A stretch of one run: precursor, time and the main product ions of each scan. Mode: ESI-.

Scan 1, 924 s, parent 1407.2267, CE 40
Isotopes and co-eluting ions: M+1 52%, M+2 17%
# mz  height
1346.8745  0.09
836.1027  0.09
785.6260  0.63
784.6193  1.00
783.5729  0.08
760.5963  0.11
759.6088  0.49
758.6080  0.77
756.5952  0.11
722.9349  0.08
442.0111  0.15
363.3282  0.18
339.3152  0.11
337.3070  0.29

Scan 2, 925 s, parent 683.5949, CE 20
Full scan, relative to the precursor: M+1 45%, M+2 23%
# mz  height
596.3162  0.53
538.9951  0.46
480.0879  0.50
479.0536  1.00
460.0021  0.65
452.9725  0.62
436.9759  0.64
435.0165  0.82
423.0002  0.44
370.0122  0.62
347.9961  0.52
230.0011  0.82
213.0152  0.56
162.9989  0.78

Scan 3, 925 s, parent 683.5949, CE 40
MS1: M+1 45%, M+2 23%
# mz  height
575.9749  0.47
539.9962  0.80
493.0071  0.69
462.9992  0.37
459.9843  0.71
409.9765  0.93
408.9833  0.68
356.9748  0.37
356.0130  0.64
341.9840  0.48
305.0049  0.48
271.0609  0.47
207.1416  0.47
104.0121  1.00

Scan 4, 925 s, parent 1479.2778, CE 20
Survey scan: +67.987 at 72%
# mz  height
1458.1335  0.03
1267.0189  0.03
1192.5723  0.08
1187.0945  0.03
858.6763  0.04
857.6771  1.00
832.6524  0.06
831.6574  0.55
797.6547  0.21
771.6342  0.10
627.6371  0.07
605.0030  0.07
352.7335  0.04

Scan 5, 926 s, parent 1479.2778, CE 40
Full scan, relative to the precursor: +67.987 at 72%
# mz  height
1083.0569  0.05
857.6739  0.10
831.7570  0.06
831.6541  0.07
798.6541  0.10
797.6531  1.00
793.0812  0.05
772.6396  0.08
771.6359  0.48
771.5717  0.04
620.8350  0.04
582.9933  0.04
459.9964  0.05
248.9691  0.03

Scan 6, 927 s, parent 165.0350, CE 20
# mz  height
153.1753  0.28
151.3180  0.13
134.0264  1.00
103.8378  0.12

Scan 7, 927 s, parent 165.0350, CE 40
# mz  height
159.7622  0.73
159.4958  1.00
143.1764  0.71
118.6667  0.72

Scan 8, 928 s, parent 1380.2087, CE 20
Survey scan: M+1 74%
# mz  height
1363.0129  0.07
1360.9395  0.04
1312.0782  0.06
1205.6106  0.07
1153.3176  0.14
1149.9963  0.07
888.2697  0.04
759.6087  0.17
758.6021  1.00
758.5421  0.06
756.5798  0.08
749.3634  0.14
732.5974  0.10
674.9953  0.08

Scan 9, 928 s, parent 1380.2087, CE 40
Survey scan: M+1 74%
# mz  height
1073.6733  0.11
785.6188  0.10
759.6068  0.09
758.6072  1.00
757.5774  0.13
731.6795  0.06
651.3468  0.08
445.0044  0.10
424.9994  0.09
423.0014  0.09
339.3086  0.07
337.3109  0.44
309.2748  0.07
298.9881  0.12

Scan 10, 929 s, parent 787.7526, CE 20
# mz  height
787.7566  0.66
701.5787  0.11
701.5136  1.00
515.3514  0.06
437.2639  0.06
436.2538  0.06
419.2569  0.27
417.2444  0.09
337.3046  0.08
335.2994  0.05
283.2639  0.28
281.2487  0.23
152.9971  0.11
113.0587  0.05

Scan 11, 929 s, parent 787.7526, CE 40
# mz  height
787.7511  0.49
769.7435  0.09
447.3089  0.10
419.2573  0.28
363.3232  0.09
339.3153  0.08
338.3138  0.15
337.3111  0.10
283.2643  1.00
281.2486  0.78
152.9960  0.28
125.0970  0.08
122.0326  0.10
121.0272  0.11

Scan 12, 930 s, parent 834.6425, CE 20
# mz  height
825.4248  0.12
774.6456  1.00
774.5963  0.74
773.6426  0.19
772.6350  0.13
767.0400  0.13
629.0179  0.11
535.0153  0.11
465.9877  0.12
371.0203  0.13
348.9897  0.15
281.2452  0.16
256.2337  0.12
181.0526  0.15

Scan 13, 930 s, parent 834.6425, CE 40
# mz  height
828.8781  0.32
816.7783  0.36
774.6450  1.00
772.6393  0.28
690.9934  0.20
468.9741  0.22
466.4657  0.23
359.0787  0.24
323.8290  0.32
312.2983  0.20
311.2916  0.19
255.2338  0.66
226.0525  0.22
202.9928  0.21

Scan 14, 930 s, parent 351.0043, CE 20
# mz  height
330.9771  0.54
266.9965  0.22
255.9612  0.12
250.2476  0.13
240.9900  0.20
214.9918  1.00
209.1770  0.15
206.9784  0.43
202.9899  0.56
197.2196  0.12
178.9928  0.78
140.9944  0.71
132.9895  0.76
128.9936  0.75

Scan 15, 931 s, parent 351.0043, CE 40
# mz  height
303.2308  0.11
284.8098  0.08
275.9092  0.11
241.9847  0.43
237.8167  0.10
223.0002  0.81
220.9850  0.31
219.1205  0.44
214.9827  0.61
196.9316  0.08
185.0034  0.63
167.0040  0.55
162.9967  0.09
162.9487  1.00

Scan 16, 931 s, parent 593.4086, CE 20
# mz  height
547.3975  0.57
439.0112  0.42
408.9861  0.50
408.9634  0.77
389.0042  0.48
368.9967  0.43
366.9836  0.97
362.9671  0.52
321.1884  0.54
317.0038  0.60
316.0201  0.46
315.9905  0.66
314.9895  1.00
198.0024  0.80

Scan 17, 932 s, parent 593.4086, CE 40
# mz  height
547.5888  0.91
531.5530  0.62
489.4281  0.61
460.9808  0.56
426.9893  0.58
401.9951  0.64
369.0000  0.61
349.0045  0.70
345.9901  0.81
342.9764  1.00
308.9954  0.58
303.9932  0.65
232.9738  0.81
199.0941  0.78

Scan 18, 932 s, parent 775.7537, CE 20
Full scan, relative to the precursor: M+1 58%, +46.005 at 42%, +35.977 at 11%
# mz  height
775.7520  1.00
717.7087  0.09
716.5173  0.11
688.5374  0.19
687.5333  0.10
531.0103  0.10
515.0751  0.13
478.1156  0.09
469.3754  0.15
399.9891  0.15
209.0051  0.09
204.0234  0.10
194.9888  0.15
139.0744  0.09

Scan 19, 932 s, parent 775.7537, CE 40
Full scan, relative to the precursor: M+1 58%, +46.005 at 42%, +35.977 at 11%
# mz  height
775.7551  1.00
729.7395  0.14
450.0058  0.14
415.3361  0.12
412.9878  0.14
406.2787  0.27
405.2729  0.27
312.0528  0.13
282.2543  0.17
281.2506  0.20
255.2333  0.19
201.0745  0.13
167.0658  0.13
134.9848  0.20

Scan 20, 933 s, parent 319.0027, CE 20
# mz  height
293.3334  0.09
284.2563  0.09
275.8168  0.14
258.9928  1.00
242.1902  0.22
232.9808  0.66
230.2326  0.19
205.1837  0.10
204.8900  0.29
195.2017  0.13
194.9806  0.54
183.0792  0.09
179.0792  0.10
149.9143  0.09

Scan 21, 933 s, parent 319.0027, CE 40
# mz  height
286.1668  0.13
281.8603  0.10
259.7464  0.09
258.0793  0.08
236.8205  0.12
235.0769  0.08
200.9083  0.07
171.2202  0.48
171.0207  0.20
166.9950  1.00
153.0178  0.95
134.1101  0.09
110.9866  0.97
106.0138  0.14

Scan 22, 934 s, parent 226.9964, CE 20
# mz  height
225.1127  0.09
203.2559  0.04
201.9039  0.05
185.0745  0.04
183.0510  0.17
180.0342  0.04
171.8082  0.15
156.9071  0.05
150.1613  0.06
143.9915  0.05
138.9977  0.05
128.9966  1.00
125.9170  0.04
100.9705  0.05

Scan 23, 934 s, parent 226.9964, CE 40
# mz  height
220.1369  0.64
219.0766  0.90
210.2192  0.60
209.9521  1.00
181.8206  0.55
176.0170  0.60
171.0980  0.55
162.0691  0.82
152.8588  0.66
152.0931  0.45
141.9975  0.46
116.1053  0.60
113.9203  0.56
104.0541  0.45

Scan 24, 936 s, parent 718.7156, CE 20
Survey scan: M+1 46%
# mz  height
718.7171  1.00
636.4125  0.06
599.0099  0.10
550.9891  0.09
495.0003  0.06
484.9627  0.06
428.2353  0.12
421.0673  0.06
415.0088  0.08
395.0293  0.07
335.2247  0.06
283.2650  0.12
275.0296  0.10
253.0440  0.07

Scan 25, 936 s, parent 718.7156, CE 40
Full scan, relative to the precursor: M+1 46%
# mz  height
718.7133  1.00
659.6383  0.05
485.9899  0.07
471.9917  0.12
450.0076  0.07
413.0147  0.09
410.0387  0.09
396.0303  0.14
391.0248  0.08
372.9842  0.07
346.0012  0.06
336.9936  0.08
316.9797  0.05
232.9893  0.12

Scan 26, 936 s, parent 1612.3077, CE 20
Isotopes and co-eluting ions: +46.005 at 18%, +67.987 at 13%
# mz  height
1612.3068  0.76
1559.5435  0.06
1427.0432  0.09
1060.7633  0.09
971.8569  0.07
826.6283  0.12
814.5998  0.07
801.6150  0.24
800.6167  1.00
797.5560  0.08
668.8282  0.12
453.3852  0.09
193.0095  0.10
177.1269  0.16

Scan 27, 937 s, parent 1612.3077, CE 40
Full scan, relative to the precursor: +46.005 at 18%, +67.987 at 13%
# mz  height
1209.0638  0.03
1172.0408  0.04
802.0594  0.03
801.6179  0.08
800.6148  1.00
733.5920  0.04
725.5323  0.04
581.4749  0.06
474.0237  0.05
362.4243  0.04
337.3055  0.04
281.2472  0.09
238.0315  0.04

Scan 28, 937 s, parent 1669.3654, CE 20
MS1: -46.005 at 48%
# mz  height
1669.3627  0.09
1651.0605  0.08
1623.3600  0.12
1102.1105  0.08
896.6878  0.09
858.6827  0.17
857.6753  1.00
856.6884  0.43
811.6893  0.19
810.6853  0.11
801.5273  0.09
797.6523  0.23
615.5371  0.16
416.5302  0.17

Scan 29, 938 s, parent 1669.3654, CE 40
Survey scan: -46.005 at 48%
# mz  height
1469.1256  0.08
1226.1089  0.09
951.9526  0.10
857.6733  0.47
811.6849  0.59
810.6838  0.27
801.6035  0.16
800.6127  0.11
798.6628  0.16
797.6506  1.00
751.9200  0.09
583.0206  0.17
309.2762  0.09
161.0901  0.08

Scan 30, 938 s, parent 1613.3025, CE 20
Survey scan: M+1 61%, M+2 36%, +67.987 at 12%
# mz  height
1613.2959  1.00
1596.1145  0.09
1529.0637  0.08
1365.0311  0.07
979.1088  0.09
971.3962  0.11
849.7590  0.12
828.8212  0.16
802.6277  0.08
801.6190  0.41
800.6203  0.35
595.0356  0.16
253.2115  0.08
200.8803  0.11

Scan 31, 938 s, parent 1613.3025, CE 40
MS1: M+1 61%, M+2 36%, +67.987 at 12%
# mz  height
1613.2902  0.08
1512.9988  0.06
1312.0784  0.05
1291.5515  0.13
1142.4032  0.07
1081.9989  0.06
826.6318  0.11
801.6197  0.45
800.7056  0.12
800.6160  1.00
785.6219  0.05
525.0107  0.10
253.2128  0.08
239.0896  0.05

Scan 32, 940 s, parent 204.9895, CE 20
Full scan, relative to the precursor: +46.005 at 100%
# mz  height
190.1170  0.19
185.9126  0.05
185.8084  0.05
183.0368  0.05
182.8535  0.06
177.0287  0.10
162.9340  0.05
162.8930  1.00
162.0438  0.06
160.8114  0.07
154.9931  0.91
146.1244  0.11
139.8429  0.09
116.8732  0.05

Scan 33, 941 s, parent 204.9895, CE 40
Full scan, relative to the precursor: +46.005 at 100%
# mz  height
202.9586  0.75
200.9629  0.45
186.0169  1.00
176.1462  0.45
167.9526  0.35
164.0282  0.71
155.1656  0.45
153.8087  0.31
141.1660  0.50
141.0957  0.45
131.1556  0.84
125.0641  0.36
123.9585  0.35
102.8583  0.35

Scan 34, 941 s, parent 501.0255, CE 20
# mz  height
386.0295  0.69
380.9713  0.56
378.9703  0.51
377.0047  0.55
356.9748  1.00
333.1784  0.70
315.0089  0.62
311.0036  0.54
296.9943  0.76
290.9824  0.89
274.9807  0.52
269.0348  0.71
172.9955  0.60
147.0050  0.53

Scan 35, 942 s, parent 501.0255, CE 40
# mz  height
396.9884  0.27
340.9990  0.31
317.0037  0.23
296.9928  0.58
290.9849  1.00
280.0266  0.37
276.9908  0.40
269.0424  0.69
269.0009  0.61
267.0138  0.26
264.9904  0.83
260.9978  0.34
257.0169  0.40
190.9889  0.42

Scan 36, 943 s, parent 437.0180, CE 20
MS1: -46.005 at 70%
# mz  height
396.9932  0.32
356.9883  0.90
350.9935  0.33
328.9993  0.34
306.0236  0.34
270.9937  1.00
267.2227  0.62
265.0217  0.30
254.0077  0.28
250.9913  0.37
244.9855  0.34
209.9886  0.47
146.9887  0.44
112.9865  0.55

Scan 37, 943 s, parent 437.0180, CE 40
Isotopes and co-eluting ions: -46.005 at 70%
# mz  height
336.9953  0.65
284.9925  0.45
280.9836  0.12
278.9836  0.46
272.9957  0.67
252.9906  0.80
240.9967  0.40
238.9895  0.51
213.0211  0.12
200.9905  0.62
200.2010  1.00
195.0199  0.44
128.9942  0.23
105.9852  0.22

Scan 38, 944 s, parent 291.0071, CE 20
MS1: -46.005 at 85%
# mz  height
259.1304  0.20
246.9915  0.93
240.8448  0.16
230.9876  0.16
212.2556  0.13
210.0075  0.16
206.1010  0.17
190.9903  1.00
177.8414  0.20
173.2055  0.13
172.8579  0.17
165.0014  0.54
160.8194  0.16
104.1357  0.15

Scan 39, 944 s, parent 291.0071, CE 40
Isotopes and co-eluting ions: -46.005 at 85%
# mz  height
274.7324  0.23
271.2856  0.23
268.1566  0.23
240.1278  0.31
230.8067  0.27
206.2608  0.33
204.0796  0.54
192.9947  0.31
154.9405  0.37
129.9001  0.48
116.9944  1.00
110.0537  0.31
106.0352  0.23
101.9616  0.31

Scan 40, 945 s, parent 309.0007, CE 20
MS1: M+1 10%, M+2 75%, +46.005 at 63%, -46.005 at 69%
# mz  height
297.8103  0.05
270.9942  0.14
270.9759  0.61
268.9838  0.31
250.9986  0.18
248.9981  1.00
228.9943  0.29
226.7380  0.09
216.9933  0.25
208.9904  0.38
204.9899  0.36
200.9986  0.18
147.9836  0.06
144.9880  0.29

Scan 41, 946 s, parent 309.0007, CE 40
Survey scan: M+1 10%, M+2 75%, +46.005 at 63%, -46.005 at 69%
# mz  height
306.6953  0.16
305.2297  0.19
305.1569  0.15
298.3265  0.18
284.9448  0.15
264.7459  0.21
247.7843  0.25
229.2840  0.30
217.7561  0.19
204.8401  0.35
152.9863  0.16
116.9917  1.00
115.9068  0.50
105.0139  0.19

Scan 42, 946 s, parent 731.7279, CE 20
# mz  height
731.7269  1.00
688.6655  0.09
685.3356  0.12
672.0191  0.09
669.6885  0.10
634.6144  0.14
605.0319  0.08
573.9936  0.09
564.0109  0.10
546.9990  0.21
536.9740  0.09
497.9723  0.15
419.0513  0.15
323.3744  0.10

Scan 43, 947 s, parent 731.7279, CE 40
# mz  height
731.7244  1.00
687.7413  0.17
546.9676  0.11
495.0001  0.12
473.1148  0.12
339.0409  0.14
305.9067  0.13
286.9756  0.13
271.9941  0.15
248.9956  0.15
229.0074  0.12
221.0025  0.13
201.0778  0.16
135.9887  0.17

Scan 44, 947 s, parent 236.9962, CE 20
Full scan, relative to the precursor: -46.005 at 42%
# mz  height
229.7739  0.07
216.9879  0.78
209.9924  0.07
201.2387  0.09
200.9527  0.11
188.9974  1.00
188.0472  0.14
187.0330  0.14
172.9722  0.07
154.8972  0.08
143.9680  0.10
139.9048  0.07
116.9961  0.63
107.1408  0.07

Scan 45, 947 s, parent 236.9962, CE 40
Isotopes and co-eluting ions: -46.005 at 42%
# mz  height
232.0986  0.40
204.9696  0.33
199.8134  1.00
195.8841  0.48
177.8530  0.37
166.9711  0.69
158.8379  0.33
154.9967  0.62
149.0047  0.40
147.1221  0.40
137.0410  0.59
135.1386  0.51
110.9308  0.40
105.8885  0.33

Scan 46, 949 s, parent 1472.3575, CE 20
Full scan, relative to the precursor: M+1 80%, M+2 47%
# mz  height
1257.4503  0.11
1195.9142  0.11
314.0775  0.21
313.0770  0.44
297.0442  0.12
241.0537  0.12
240.0580  0.36
239.2840  0.19
239.0604  1.00
224.0266  0.31
223.0270  0.43
166.0396  0.21
165.0409  0.85
100.0387  0.18

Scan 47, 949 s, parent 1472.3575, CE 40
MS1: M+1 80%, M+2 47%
# mz  height
1096.0172  0.13
995.4968  0.13
785.6464  0.12
254.7793  0.13
240.0614  0.12
239.0585  0.90
225.0223  0.13
224.0295  0.23
223.0279  0.52
167.0375  0.21
166.0388  0.20
165.0412  1.00
149.8976  0.20
149.0049  0.30

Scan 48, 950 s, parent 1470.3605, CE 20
# mz  height
1223.0255  0.05
1051.1035  0.06
723.5172  0.06
314.0720  0.13
313.0781  0.19
313.0603  0.16
297.0502  0.06
242.0103  0.05
240.0592  0.25
239.0582  0.46
224.0233  0.11
223.0307  0.13
205.1527  0.09
165.0404  1.00

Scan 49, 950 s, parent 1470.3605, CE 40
# mz  height
1334.5645  0.24
1302.0737  0.10
1225.0853  0.15
1207.0847  0.11
858.4598  0.19
775.6439  0.18
378.3074  0.14
376.0046  0.12
297.0438  0.36
239.0561  0.21
223.0304  0.65
197.0009  0.18
165.0396  1.00
149.0070  0.23

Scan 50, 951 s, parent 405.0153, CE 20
# mz  height
344.9994  0.66
324.7758  0.16
313.9940  0.29
301.7425  0.17
300.9888  0.19
298.9996  0.14
260.9934  1.00
256.9833  0.39
254.9859  0.72
251.0098  0.55
241.9899  0.39
240.9885  0.25
178.0114  0.34
140.9966  0.18

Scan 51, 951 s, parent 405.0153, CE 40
# mz  height
364.7316  0.13
342.3889  0.19
337.6566  0.38
327.0981  0.09
282.3275  0.14
274.9971  0.49
265.9810  0.36
252.1266  0.36
232.0889  0.40
223.9838  0.80
196.0110  0.34
190.9913  1.00
179.0663  0.88
134.9853  0.80

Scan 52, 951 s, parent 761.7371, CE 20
# mz  height
761.7355  1.00
702.5431  0.36
674.4771  0.17
598.0413  0.12
596.9866  0.13
578.0419  0.14
550.0279  0.12
546.0154  0.14
466.3418  0.15
368.9949  0.12
255.2341  0.16
192.9890  0.18
155.1060  0.18
127.0769  0.12

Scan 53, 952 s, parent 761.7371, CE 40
# mz  height
761.7405  1.00
744.7309  0.28
743.7247  0.27
699.7328  0.17
675.5958  0.12
434.9836  0.12
310.2715  0.13
293.0294  0.12
283.2655  0.18
281.2485  0.23
268.2706  0.13
255.2349  0.32
253.1872  0.13
152.9994  0.22

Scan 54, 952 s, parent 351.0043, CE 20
# mz  height
290.9856  0.77
271.1427  0.12
270.9814  0.12
266.9893  1.00
256.0091  0.31
243.0133  0.12
242.9816  0.87
225.1490  0.67
222.9936  0.26
204.9869  0.33
202.9924  0.81
195.0043  0.16
169.0013  0.84
109.0058  0.47

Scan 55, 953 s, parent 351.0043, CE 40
# mz  height
327.7272  0.06
319.9505  0.04
307.0547  0.05
299.0705  0.05
244.2595  0.16
241.1847  0.14
189.8824  0.06
178.9926  0.13
167.9339  0.04
154.9872  0.18
147.0061  1.00
137.1225  0.05
122.0690  0.04
109.9989  0.40

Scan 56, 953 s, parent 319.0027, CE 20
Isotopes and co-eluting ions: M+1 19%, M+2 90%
# mz  height
298.9761  0.39
279.9789  0.35
278.9873  1.00
243.0133  0.16
238.9908  0.48
219.8223  0.28
211.0155  0.94
188.9983  0.29
177.0876  0.14
154.9847  0.88
146.0730  0.81
142.9923  0.82
128.9985  0.55
120.9924  0.40

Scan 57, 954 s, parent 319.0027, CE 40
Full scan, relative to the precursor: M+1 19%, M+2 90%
# mz  height
306.2328  0.06
233.0636  0.06
206.0112  0.07
205.0293  0.06
202.9958  1.00
202.0639  0.95
191.0292  0.35
190.9857  0.48
169.8406  0.06
159.0042  0.46
152.9990  0.54
137.0010  0.46
135.0055  0.45
116.9918  0.28

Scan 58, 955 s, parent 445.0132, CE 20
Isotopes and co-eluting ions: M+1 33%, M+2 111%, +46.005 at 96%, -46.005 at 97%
# mz  height
425.0403  0.49
377.0838  0.58
355.1149  0.65
324.9897  1.00
306.0533  0.58
290.9921  0.44
275.0315  0.67
242.1481  0.44
232.9958  0.52
205.0099  0.80
200.9970  0.75
167.0717  0.55
144.9911  0.55
133.9943  0.89

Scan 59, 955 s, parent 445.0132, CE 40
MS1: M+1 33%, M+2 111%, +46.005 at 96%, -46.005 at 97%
# mz  height
309.9925  0.80
271.0218  0.44
252.9834  0.81
241.0082  0.50
238.9973  1.00
228.9876  0.42
218.0486  0.38
217.8436  0.40
209.0360  0.85
193.0075  0.49
185.0244  0.50
158.0021  0.70
130.9895  0.63
104.9932  0.57

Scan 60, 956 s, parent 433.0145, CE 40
# mz  height
408.3655  0.38
353.0003  0.48
317.1230  0.34
309.9717  0.74
281.0006  0.82
276.9862  0.31
268.9836  1.00
259.9717  0.83
245.0075  0.58
227.0435  0.60
218.9896  0.63
209.0378  0.57
190.9968  0.53
144.9893  0.80

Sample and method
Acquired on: Agilent 6560 Ion Mobility
Method: negative mode, DDA, reversed phase lipidomics
Run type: pooled QC
Sample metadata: chromatography: Reversed phase; Thermo Hypersil GOLD aQ (100 x 2.1mm,1.9um); material: Kidney
Study: Hypertonic stress promotes intracellular lipid accumulation via glutamine anaplerosis
Accession: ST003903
